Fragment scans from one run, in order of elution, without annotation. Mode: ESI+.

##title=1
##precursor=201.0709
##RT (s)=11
|m/z|int|
|-----|-----|
|112.112|100|
|84.082|46|
|129.137|17|
|113.109|4|

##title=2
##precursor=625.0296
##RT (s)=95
|m/z|int|
|-----|-----|
|622.022|100|
|623.025|18|
|540.001|12|
|477.985|4|
|558.011|4|

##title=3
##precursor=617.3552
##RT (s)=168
|m/z|int|
|-----|-----|
|617.355|100|
|540.000|79|
|477.983|35|
|558.010|33|
|393.967|17|
|475.988|17|
|455.982|16|
|253.164|16|
|399.232|13|
|415.967|12|
|413.972|9|
|555.353|9|
|331.953|8|
|457.978|7|
|289.941|7|
|516.308|6|
|86.096|6|
|351.958|6|
|225.122|5|
|470.306|5|
|395.960|4|
|373.959|4|
|382.205|4|
|599.347|4|
|358.206|4|
|333.947|4|
|287.946|3|
|411.976|3|

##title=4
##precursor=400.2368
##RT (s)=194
|m/z|int|
|-----|-----|
|120.080|100|
|173.127|35|
|255.143|28|
|143.117|27|
|272.171|19|
|185.092|18|
|157.096|17|
|167.083|15|
|70.067|14|
|133.969|12|
|201.122|12|
|115.088|11|
|86.097|10|
|171.113|9|
|115.958|9|
|121.084|8|
|175.116|7|
|296.168|7|
|174.129|7|
|392.740|7|
|129.100|7|
|151.979|6|
|373.962|6|
|84.081|6|
|112.084|5|
|197.100|5|
|103.058|5|
|393.969|5|

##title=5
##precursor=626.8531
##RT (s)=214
|m/z|int|
|-----|-----|
|624.028|100|
|623.025|49|
|120.081|17|
|233.163|16|
|129.101|11|
|625.032|10|
|477.985|7|
|542.005|7|
|541.002|6|
|540.002|6|
|261.157|5|
|622.021|5|
|560.017|5|
|478.989|4|
|201.121|4|
|448.272|3|
|394.972|3|
|86.096|3|

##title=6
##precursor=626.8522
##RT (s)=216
|m/z|int|
|-----|-----|
|624.028|100|
|623.026|44|
|625.030|11|
|129.101|9|
|541.010|6|
|542.012|6|
|622.028|4|
|136.075|4|
|479.986|4|
|110.072|3|
|187.106|3|
|476.984|3|

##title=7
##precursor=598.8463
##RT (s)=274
|m/z|int|
|-----|-----|
|133.085|100|
|89.060|72|
|177.111|50|
|124.081|46|
|102.068|42|
|146.095|22|
|144.077|18|
|166.089|16|
|221.136|14|
|87.045|14|
|80.054|13|
|73.031|12|
|120.079|12|
|129.103|11|
|168.106|11|
|155.098|11|
|131.070|8|
|437.233|7|
|188.101|7|
|175.097|6|
|134.088|6|
|90.064|6|
|111.072|6|
|115.077|5|
|196.087|5|
|137.064|5|
|178.112|5|
|110.071|5|

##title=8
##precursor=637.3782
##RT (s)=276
|m/z|int|
|-----|-----|
|133.085|100|
|89.060|46|
|177.111|43|
|124.080|38|
|102.068|34|
|144.075|29|
|146.092|23|
|166.089|21|
|80.055|14|
|188.103|13|
|221.137|13|
|155.098|13|
|87.044|8|
|168.106|8|
|131.067|8|
|73.029|8|
|393.206|7|
|134.091|7|
|175.095|6|
|111.072|6|
|437.233|6|
|569.306|6|
|137.062|6|
|481.259|6|
|232.126|5|
|305.156|5|
|525.286|5|
|120.080|5|

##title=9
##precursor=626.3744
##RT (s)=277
|m/z|int|
|-----|-----|
|623.025|100|
|624.028|27|
|541.003|11|
|622.021|6|
|133.085|6|
|559.013|4|
|89.060|4|
|177.110|3|
|478.990|3|

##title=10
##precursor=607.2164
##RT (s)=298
|m/z|int|
|-----|-----|
|133.085|100|
|89.060|70|
|177.112|54|
|102.067|52|
|124.080|46|
|146.093|29|
|80.055|15|
|144.077|15|
|73.029|15|
|87.045|13|
|166.089|12|
|168.106|11|
|221.138|10|
|155.099|10|
|188.102|10|
|131.066|10|
|134.088|9|
|58.044|9|
|190.120|8|
|196.085|8|
|174.071|7|
|525.281|6|
|111.072|6|
|210.115|6|
|137.063|5|
|152.057|5|
|481.255|5|
|115.076|5|

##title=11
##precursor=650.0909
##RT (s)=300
|m/z|int|
|-----|-----|
|133.085|100|
|89.060|61|
|124.080|51|
|102.068|47|
|177.111|42|
|146.093|29|
|144.076|23|
|80.055|21|
|166.089|17|
|87.045|14|
|73.029|14|
|221.137|13|
|155.098|12|
|188.102|10|
|131.069|9|
|134.086|8|
|58.043|7|
|175.090|7|
|232.128|7|
|168.107|7|
|210.115|6|
|481.256|6|
|190.120|5|
|569.310|5|
|196.085|5|
|111.073|5|
|137.062|5|
|159.099|5|

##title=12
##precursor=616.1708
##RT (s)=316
|m/z|int|
|-----|-----|
|616.171|100|
|557.158|35|
|558.160|13|
|539.999|7|
|614.177|6|
|559.159|3|
|477.983|2|
|475.992|2|
|555.161|2|
|558.013|2|
|133.083|2|
|498.147|2|
|393.965|1|
|124.079|1|
|556.169|1|
|457.984|1|
|413.977|1|

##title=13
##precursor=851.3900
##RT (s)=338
|m/z|int|
|-----|-----|
|437.190|100|
|438.193|27|
|159.092|12|
|136.074|11|
|129.101|10|
|86.097|9|
|120.081|6|
|439.198|4|
|110.070|4|
|84.083|4|
|622.022|4|
|104.052|3|
|171.113|3|

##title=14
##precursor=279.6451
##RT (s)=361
|m/z|int|
|-----|-----|
|184.072|100|
|104.107|39|
|136.929|35|
|124.998|33|
|154.940|30|
|216.978|28|
|180.954|28|
|172.950|26|
|228.978|20|
|162.944|19|
|198.968|19|
|112.991|17|
|131.001|15|
|139.031|15|
|190.961|11|
|240.097|9|
|163.017|8|
|149.010|8|
|258.035|8|
|192.956|8|
|81.070|8|

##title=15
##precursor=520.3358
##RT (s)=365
|m/z|int|
|-----|-----|
|184.072|100|
|146.981|46|
|313.270|44|
|459.244|29|
|104.106|22|
|520.334|22|
|518.318|13|
|460.249|9|
|314.274|9|
|124.999|6|
|86.097|6|
|185.076|6|
|502.322|4|
|337.273|3|

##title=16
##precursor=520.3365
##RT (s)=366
|m/z|int|
|-----|-----|
|184.072|100|
|520.335|18|
|104.106|18|
|146.980|16|
|313.268|14|
|459.245|14|
|185.073|6|
|124.998|6|
|337.267|5|
|314.275|5|
|339.284|4|
|502.325|4|
|258.108|4|
|86.095|3|

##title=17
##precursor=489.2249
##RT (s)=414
|m/z|int|
|-----|-----|
|487.355|100|
|204.977|14|
|168.956|12|
|475.207|11|
|186.967|11|
|150.946|8|
|242.990|8|
|339.215|8|
|471.212|5|
|457.199|5|
|357.226|4|
|224.978|4|
|320.327|4|

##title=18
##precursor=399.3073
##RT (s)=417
|m/z|int|
|-----|-----|
|399.307|100|
|115.962|22|
|133.970|20|
|148.961|5|
|117.956|5|
|247.931|4|
|149.985|4|
|150.958|4|

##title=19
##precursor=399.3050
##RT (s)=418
|m/z|int|
|-----|-----|
|399.306|100|
|115.961|13|
|133.970|5|
|247.931|4|
|151.982|4|
|295.979|3|
|375.965|3|
|148.960|3|
|373.952|3|
|316.973|3|

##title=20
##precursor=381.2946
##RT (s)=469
|m/z|int|
|-----|-----|
|189.004|100|
|174.991|61|
|185.011|57|
|130.999|47|
|199.024|41|
|203.020|35|
|142.999|34|
|199.001|34|
|140.984|34|
|176.987|31|
|153.020|30|
|157.015|30|
|191.000|29|
|145.015|27|
|187.004|25|
|181.051|24|
|195.067|24|
|170.993|21|
|184.984|20|
|356.193|20|
|201.021|19|
|205.019|19|
|171.028|18|
|217.037|16|
|142.980|16|
|132.994|15|
|167.036|15|
|149.009|15|

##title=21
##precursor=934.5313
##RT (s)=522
|m/z|int|
|-----|-----|
|204.085|100|
|186.074|29|
|664.617|28|
|682.627|28|
|366.137|19|
|205.089|15|
|126.054|13|
|683.634|13|
|350.142|12|
|168.065|11|
|282.279|11|
|665.625|11|
|138.053|9|
|144.065|8|
|512.198|5|
|646.611|5|
|300.290|4|
|684.633|4|
|666.625|3|

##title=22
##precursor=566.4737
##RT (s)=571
|m/z|int|
|-----|-----|
|262.250|100|
|264.266|67|
|282.277|22|
|265.271|17|
|280.262|14|
|564.607|10|
|310.314|10|
|250.245|10|
|263.252|10|
|546.524|7|
|251.255|6|
|284.297|5|

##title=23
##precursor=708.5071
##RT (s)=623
|m/z|int|
|-----|-----|
|607.387|100|
|663.448|91|
|551.323|89|
|495.262|67|
|664.451|42|
|552.330|40|
|608.388|37|
|496.268|22|
|665.456|13|
|439.202|12|
|609.386|7|
|643.524|5|
|553.328|4|

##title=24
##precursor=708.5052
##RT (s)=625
|m/z|int|
|-----|-----|
|607.386|100|
|663.448|88|
|551.325|85|
|495.262|68|
|608.388|44|
|664.452|41|
|552.328|31|
|496.268|25|
|439.197|12|
|609.390|9|
|665.451|8|
|553.327|5|
|497.272|4|
|643.513|4|
|708.506|3|

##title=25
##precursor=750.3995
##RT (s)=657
|m/z|int|
|-----|-----|
|709.374|100|
|711.374|52|
|710.377|42|
|712.377|19|
|713.377|3|

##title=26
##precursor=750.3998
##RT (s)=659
|m/z|int|
|-----|-----|
|709.374|100|
|711.375|53|
|710.378|48|
|712.380|17|
|713.382|4|

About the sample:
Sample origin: Homo sapiens
Acquired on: impact
Sample: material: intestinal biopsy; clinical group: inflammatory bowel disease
